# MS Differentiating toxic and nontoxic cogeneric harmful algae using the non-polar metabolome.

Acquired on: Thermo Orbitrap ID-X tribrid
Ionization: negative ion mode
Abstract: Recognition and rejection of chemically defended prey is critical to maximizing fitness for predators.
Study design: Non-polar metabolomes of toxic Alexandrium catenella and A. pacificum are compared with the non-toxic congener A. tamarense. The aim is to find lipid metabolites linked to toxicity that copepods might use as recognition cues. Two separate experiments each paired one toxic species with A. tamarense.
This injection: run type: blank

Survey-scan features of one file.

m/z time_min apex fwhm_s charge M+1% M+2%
550.997 2.48 4.2e4 8 - - -
607.058 2.48 4.2e4 10 - - -
622.484 2.49 7.1e4 3 - - -
333.018 2.49 6.5e4 6 - - -
715.039 2.49 5.9e4 19 - - -
811.058 2.49 5.8e4 3 - - -
631.019 2.49 5.3e4 7 - - -
677.041 2.49 5.3e4 24 - - -
705.036 2.49 4.6e4 5 - - -
255.027 2.49 4.5e4 38 - - -
223.000 2.49 4.4e4 15 - - -
463.022 2.49 4.2e4 16 - - -
464.998 2.49 4.1e4 13 - - -
218.989 2.50 6.4e4 19 - - -
572.997 2.50 4.9e4 3 - - -
468.993 2.50 4.9e4 25 - - -
307.002 2.50 4.2e4 7 - - -
742.444 2.51 8.6e4 3 1 42 -
501.036 2.51 7.9e4 20 - - -
533.006 2.51 7.1e4 14 - - -
463.003 2.51 5.8e4 53 - - -
527.016 2.51 5.5e4 6 - - -
593.082 2.51 5.0e4 9 - - -
815.033 2.51 4.9e4 9 - - -
236.979 2.51 4.8e4 12 - - -
856.437 2.51 4.4e4 3 - - -
216.990 2.51 4.3e4 12 - - -
567.007 2.51 4.3e4 12 - - -
220.984 2.52 6.7e4 19 - - -
679.021 2.52 6.0e4 37 - - -
695.032 2.52 5.7e4 15 - - -
339.007 2.52 5.1e4 4 - - -
661.351 2.53 5.5e4 6 - - -
873.164 2.53 5.2e4 3 - - -
693.036 2.53 5.1e4 18 - - -
344.979 2.53 5.0e4 26 - - -
641.107 2.53 4.7e4 3 - - -
805.176 2.53 4.6e4 3 - - -
467.310 2.53 4.6e4 5 - - -
317.003 2.53 4.3e4 12 - - -
470.313 2.54 8.5e4 3 - - -
886.432 2.54 6.3e4 3 - - -
365.004 2.54 5.9e4 17 - - -
399.323 2.54 5.0e4 3 - - -
709.048 2.54 4.5e4 6 - - -
789.055 2.54 4.1e4 11 - - -
180.989 2.55 9.0e4 18 - - -
747.424 2.55 7.9e4 2 - - -
162.982 2.55 7.4e4 17 - - -
538.301 2.55 6.2e4 3 - - -
383.014 2.55 5.8e4 8 - - -
319.002 2.55 5.1e4 4 - - -
515.052 2.55 4.8e4 16 - - -
757.049 2.55 4.5e4 18 - - -
453.018 2.55 4.2e4 6 - - -
659.034 2.55 4.0e4 6 - - -
417.283 2.57 6.3e4 3 - - -
443.283 2.57 5.1e4 3 - - -
491.411 2.57 4.2e4 3 - - -
665.005 2.57 4.0e4 5 - - -
351.008 2.57 8.3e4 17 - - -
200.859 2.57 7.8e4 12 - - -
853.436 2.57 5.9e4 3 - - -
339.007 2.57 5.1e4 6 - - -
545.365 2.57 4.5e4 6 - - -
327.254 2.57 4.2e4 3 - - -
327.007 2.57 4.1e4 11 - - -
973.517 2.58 8.7e4 3 1 76 -
681.413 2.58 6.9e4 3 - - -
269.002 2.58 5.8e4 42 - - -
629.024 2.58 5.3e4 21 - - -
637.011 2.58 4.6e4 12 - - -
707.052 2.58 4.3e4 10 - - -
245.002 2.58 4.0e4 16 - - -
186.999 2.59 6.0e4 41 - - -
483.045 2.59 5.9e4 11 - - -
281.002 2.59 5.2e4 26 - - -
304.987 2.59 4.7e4 9 - - -
226.979 2.59 4.5e4 6 - - -
302.987 2.59 4.2e4 19 - - -
218.989 2.60 7.0e4 6 - - -
333.018 2.60 6.7e4 24 - - -
597.017 2.60 6.5e4 24 - - -
316.986 2.60 4.7e4 11 - - -
202.994 2.60 4.1e4 14 - - -
336.993 2.61 6.5e4 26 - - -
533.043 2.61 6.4e4 19 - - -
319.002 2.61 6.4e4 3 - - -
647.051 2.61 5.9e4 66 - - -
743.033 2.61 4.9e4 6 - - -
344.997 2.61 4.6e4 15 - - -
296.997 2.61 4.6e4 12 - - -
279.007 2.61 4.3e4 4 - - -
299.012 2.61 4.2e4 6 - - -
1466.972 2.61 4.2e4 11 - - -
176.998 2.62 1.0e5 20 - - -
433.012 2.62 8.4e4 24 - - -
543.316 2.62 6.9e4 3 - - -
531.027 2.62 6.4e4 32 - - -
301.012 2.62 6.1e4 11 - - -
335.013 2.62 5.9e4 14 - - -
431.032 2.62 5.8e4 47 - - -
262.995 2.62 5.5e4 10 - - -
655.039 2.62 5.2e4 8 - - -
377.004 2.62 4.5e4 16 - - -
661.066 2.62 4.2e4 3 - - -
266.987 2.62 4.2e4 12 - - -
515.331 2.63 8.9e4 7 - - -
439.391 2.63 7.3e4 2 - - -
547.022 2.63 6.9e4 10 - - -
299.259 2.63 6.5e4 7 - - -
356.166 2.63 6.1e4 2 - - -
472.917 2.63 5.7e4 7 - - -
641.024 2.63 5.2e4 14 - - -
397.030 2.63 4.9e4 24 - - -
643.039 2.63 4.4e4 17 - - -
463.039 2.63 4.3e4 7 - - -
387.026 2.64 1.1e5 18 - - -
384.161 2.64 1.0e5 3 - - -
395.136 2.64 9.5e4 2 - - -
401.042 2.64 9.3e4 8 - - -
223.029 2.64 7.9e4 6 - - -
218.989 2.64 7.2e4 7 - - -
271.002 2.64 6.0e4 16 - - -
238.995 2.64 6.0e4 16 - - -
242.944 2.64 5.9e4 4 - - -
305.003 2.64 5.6e4 37 - - -
457.401 2.64 5.4e4 2 - - -
298.996 2.64 5.3e4 10 - - -
449.006 2.64 4.9e4 14 - - -
363.008 2.64 4.6e4 8 - - -
663.026 2.64 4.5e4 14 - - -
287.013 2.64 4.4e4 9 - - -
420.992 2.64 4.3e4 11 - - -
541.031 2.64 4.2e4 19 - - -
266.990 2.64 4.2e4 14 - - -
314.078 2.65 1.1e5 2 - - -
378.918 2.65 1.1e5 11 - - -
481.427 2.65 1.0e5 6 - - -
453.395 2.65 9.7e4 3 - - -
397.134 2.65 7.8e4 3 - - -
507.443 2.65 7.4e4 10 - - -
481.333 2.65 7.1e4 4 - - -
505.427 2.65 7.0e4 3 - - -
312.992 2.65 7.0e4 7 - - -
521.459 2.65 6.7e4 6 - - -
499.021 2.65 6.5e4 27 - - -
735.047 2.65 6.0e4 4 - - -
537.454 2.65 5.8e4 7 - - -
543.047 2.65 5.7e4 21 - - -
490.995 2.65 5.7e4 5 - - -
310.931 2.65 5.5e4 14 - - -
615.008 2.65 5.4e4 16 - - -
402.885 2.65 5.3e4 9 - - -
379.000 2.65 5.2e4 12 - - -
545.006 2.65 5.2e4 29 - - -
573.036 2.65 5.1e4 4 - - -
389.005 2.65 4.9e4 15 - - -
583.002 2.65 4.7e4 4 - - -
645.018 2.65 4.7e4 6 - - -
252.991 2.65 4.7e4 17 - - -
605.004 2.65 4.5e4 18 - - -
809.042 2.65 4.2e4 4 - - -
334.997 2.65 4.1e4 5 - - -
540.905 2.65 4.1e4 6 - - -
609.510 2.65 4.0e4 8 - - -
497.458 2.66 1.1e5 3 - - -
511.365 2.66 1.0e5 4 - - -
467.014 2.66 9.0e4 9 - - -
466.299 2.66 8.1e4 4 - - -
1111.507 2.66 7.3e4 2 - - -
255.233 2.66 7.0e4 4 - - -
447.333 2.66 6.8e4 3 - - -
514.894 2.66 6.6e4 7 - - -
325.184 2.66 5.8e4 9 - - -
429.017 2.66 5.2e4 39 - - -
232.985 2.66 5.2e4 38 - - -
529.011 2.66 5.1e4 14 - - -
470.989 2.66 4.8e4 6 - - -
691.040 2.66 4.6e4 6 - - -
513.381 2.66 4.6e4 3 - - -
563.015 2.66 4.3e4 8 - - -
579.499 2.66 4.2e4 6 - - -
581.005 2.66 4.1e4 12 - - -
456.219 2.67 1.0e5 3 - - -
437.304 2.67 8.2e4 3 - - -
180.862 2.67 6.1e4 12 - - -
429.037 2.67 5.6e4 49 - - -
565.483 2.67 5.1e4 7 - - -
797.042 2.67 4.9e4 28 - - -
513.020 2.67 4.9e4 16 - - -
807.576 2.67 4.7e4 6 - - -
230.989 2.67 4.5e4 18 - - -
189.008 2.67 4.3e4 19 - - -
345.076 2.68 9.3e4 2 - - -
1472.188 2.68 9.2e4 8 - - -
418.996 2.68 6.9e4 43 - - -
502.995 2.68 6.6e4 15 - - -
725.043 2.68 5.7e4 9 - - -
495.009 2.68 5.5e4 23 - - -
671.034 2.68 5.5e4 6 - - -
413.005 2.68 5.3e4 49 - - -
431.015 2.68 5.2e4 16 - - -
591.026 2.68 5.2e4 7 - - -
559.040 2.68 4.9e4 7 - - -
701.023 2.68 4.8e4 14 - - -
347.013 2.68 4.8e4 14 - - -
513.000 2.68 4.7e4 4 - - -
354.983 2.68 4.5e4 9 - - -
597.054 2.68 4.4e4 3 - - -
545.026 2.68 4.2e4 16 - - -
172.832 2.68 4.1e4 5 - - -
466.308 2.69 8.7e4 4 - - -
905.560 2.69 7.7e4 3 - - -
404.929 2.69 6.2e4 16 - - -
396.891 2.69 5.7e4 13 - - -
577.483 2.69 5.7e4 7 - - -
348.992 2.69 4.9e4 7 - - -
294.982 2.69 4.1e4 13 - - -
1212.917 2.69 1.0e5 13 1 31 -
294.950 2.69 9.1e4 4 - - -
713.023 2.69 5.5e4 12 - - -
356.998 2.69 5.4e4 11 - - -
535.002 2.69 5.3e4 3 - - -
427.021 2.69 5.3e4 25 - - -
595.021 2.69 5.1e4 15 - - -
669.017 2.69 4.5e4 13 - - -
465.018 2.70 1.0e5 19 - - -
284.997 2.70 7.0e4 16 - - -
415.021 2.70 5.8e4 17 - - -
174.829 2.70 5.4e4 5 - - -
483.418 2.70 4.9e4 8 - - -
659.034 2.70 4.8e4 16 - - -
503.390 2.71 9.6e4 4 - - -
669.458 2.71 8.9e4 4 1 50 -
599.013 2.71 5.9e4 16 - - -
178.865 2.71 5.3e4 11 - - -
485.433 2.71 4.6e4 10 - - -
581.369 2.72 9.3e4 6 1 47 -
580.339 2.72 6.7e4 3 - - -
382.174 2.72 5.9e4 6 - - -
319.001 2.72 5.1e4 11 - - -
845.492 2.73 9.6e4 3 - - -
439.416 2.73 8.8e4 6 - - -
173.435 2.73 8.0e4 6 - - -
858.574 2.73 7.0e4 5 - - -
294.179 2.73 5.9e4 6 - - -
299.259 2.73 5.3e4 4 - - -
1469.185 2.74 1.1e5 4 - - -
842.491 2.74 1.0e5 4 - - -
455.232 2.74 1.0e5 5 - - -
362.940 2.74 9.9e4 4 - - -
837.491 2.74 9.9e4 4 1 45 52
397.889 2.74 9.8e4 11 - - -
841.489 2.74 9.5e4 4 - - -
1080.909 2.74 5.1e4 3 - - -
281.249 2.74 4.9e4 4 - - -
840.490 2.75 1.1e5 4 - - -
995.546 2.75 9.6e4 5 1 46 -
329.901 2.75 6.4e4 9 - - -
879.195 2.75 6.4e4 4 - - -
226.966 2.76 9.3e4 5 - - -
469.402 2.76 8.0e4 6 - - -
223.020 2.76 6.2e4 43 - - -
926.562 2.76 6.2e4 5 - - -
1063.533 2.76 5.8e4 4 - - -
336.942 2.76 5.2e4 14 - - -
369.337 2.76 4.6e4 4 - - -
781.554 2.77 1.1e5 6 1 53 -
173.436 2.77 9.3e4 6 - - -
1262.913 2.77 7.4e4 14 - - -
495.385 2.77 5.5e4 3 - - -
380.999 2.77 5.2e4 17 3 88 -
213.015 2.78 9.6e4 9 - - -
801.435 2.78 9.0e4 3 1 65 -
465.341 2.78 7.6e4 4 - - -
383.353 2.78 5.6e4 10 - - -
449.333 2.78 4.9e4 4 - - -
565.520 2.78 4.7e4 4 - - -
645.035 2.78 4.4e4 18 - - -
743.601 2.79 7.1e4 4 - - -
447.373 2.79 5.9e4 2 - - -
174.829 2.79 5.1e4 4 - - -
625.049 2.79 4.7e4 43 - - -
727.039 2.79 4.4e4 12 - - -
559.020 2.79 4.3e4 19 - - -
172.830 2.80 1.0e5 4 - - -
172.832 2.80 7.5e4 2 - - -
415.021 2.80 7.0e4 31 - - -
581.022 2.80 6.3e4 45 - - -
280.983 2.80 6.1e4 106 - - -
857.462 2.80 5.8e4 3 - - -
455.319 2.80 5.6e4 2 - - -
319.038 2.80 5.4e4 9 - - -
313.012 2.80 5.3e4 21 - - -
591.026 2.80 4.7e4 3 - - -
595.038 2.80 4.6e4 12 - - -
339.006 2.80 4.3e4 7 - - -
623.033 2.80 4.2e4 12 - - -
461.043 2.80 4.2e4 8 - - -
344.997 2.80 4.2e4 3 - - -
345.104 2.81 1.0e5 7 - - -
168.836 2.81 9.5e4 4 - - -
209.004 2.81 8.9e4 22 - - -
305.023 2.81 7.2e4 8 - - -
294.982 2.81 5.6e4 33 - - -
775.040 2.81 5.5e4 4 - - -
351.044 2.81 5.4e4 4 - - -
465.055 2.81 4.8e4 12 - - -
245.002 2.81 4.8e4 47 - - -
511.365 2.81 4.6e4 3 - - -
679.057 2.81 4.5e4 52 - - -
479.014 2.81 4.4e4 13 - - -
691.040 2.81 4.3e4 10 - - -
745.029 2.81 4.1e4 28 - - -
1163.923 2.81 4.0e4 7 - - -
789.181 2.82 1.0e5 3 1 67 -
401.005 2.82 7.7e4 14 - - -
481.013 2.82 4.4e4 7 - - -
301.011 2.82 4.3e4 19 - - -
463.023 2.82 4.2e4 7 - - -
611.033 2.82 6.1e4 19 - - -
471.009 2.82 4.6e4 23 - - -
379.019 2.82 4.2e4 4 - - -
319.001 2.83 5.2e4 12 - - -
252.991 2.83 4.8e4 40 - - -
351.008 2.84 7.9e4 16 - - -
383.014 2.84 6.4e4 18 - - -
629.024 2.84 6.1e4 13 - - -
785.043 2.84 4.3e4 3 - - -
339.008 2.85 4.4e4 6 - - -
653.043 2.85 4.1e4 3 - - -
356.998 2.86 5.1e4 4 - - -
803.451 2.86 4.9e4 3 - - -
590.445 2.87 1.1e5 4 - - -
881.467 2.87 7.5e4 3 - - -
1071.552 2.87 6.4e4 4 1 56 -
637.010 2.87 5.7e4 28 - - -
218.989 2.88 7.7e4 8 - - -
443.248 2.88 5.9e4 4 - - -
331.002 2.88 5.3e4 4 - - -
394.995 2.88 4.7e4 36 - - -
709.031 2.88 4.5e4 47 - - -
783.027 2.88 4.3e4 10 - - -
1366.980 2.88 4.2e4 17 - - -
657.018 2.88 4.2e4 6 - - -
207.051 2.88 4.1e4 17 - - -
829.194 2.89 7.4e4 3 1 57 -
223.029 2.89 6.9e4 3 - - -
226.979 2.89 4.1e4 6 - - -
165.041 2.90 9.6e4 4 - - -
915.192 2.90 7.7e4 3 1 88 -
886.120 2.90 7.1e4 3 - - -
336.992 2.90 5.2e4 9 - - -
387.097 2.90 5.0e4 3 - - -
313.079 2.90 4.7e4 8 - - -
893.084 2.90 4.5e4 2 - - -
535.002 2.90 4.2e4 6 - - -
917.174 2.90 4.2e4 3 1 73 -
527.396 2.91 4.0e4 3 - - -
307.002 2.93 4.6e4 17 - - -
295.001 2.94 4.8e4 13 - - -
262.995 2.95 6.6e4 7 - - -
693.036 2.95 5.0e4 13 - - -
235.000 2.95 4.8e4 22 - - -
354.983 2.95 4.2e4 17 - - -
298.996 2.95 4.0e4 9 - - -
511.365 2.95 6.1e4 4 - - -
511.021 2.95 4.9e4 6 - - -
353.024 2.95 4.2e4 13 - - -
287.033 2.95 4.1e4 7 - - -
194.989 2.96 1.0e5 35 - - -
430.365 2.97 1.0e5 5 - - -
379.000 2.97 5.2e4 25 - - -
356.998 2.97 4.9e4 7 - - -
729.054 2.97 4.7e4 6 - - -
334.994 2.97 4.3e4 31 - - -
749.024 2.97 4.2e4 4 - - -
355.000 2.97 4.1e4 16 - - -
488.189 2.98 1.1e5 4 - - -
336.993 2.98 5.9e4 9 - - -
583.001 2.98 5.5e4 18 - - -
339.007 2.98 5.2e4 6 - - -
229.010 2.98 4.8e4 7 - - -
711.063 2.98 4.4e4 8 - - -
1566.967 2.98 4.4e4 12 - - -
449.006 2.98 4.4e4 18 - - -
865.030 2.98 4.2e4 7 - - -
521.006 2.98 4.0e4 3 - - -
486.192 2.99 9.4e4 3 - - -
614.192 2.99 6.8e4 3 - - -
537.490 2.99 5.3e4 3 - - -
490.187 2.99 5.3e4 3 - - -
218.989 3.00 7.2e4 13 - - -
695.015 3.00 4.3e4 8 - - -
818.488 3.02 6.1e4 3 1 56 -
593.042 3.02 5.8e4 36 - - -
306.999 3.02 5.1e4 8 - - -
535.474 3.02 4.2e4 3 - - -
503.015 3.02 4.2e4 8 - - -
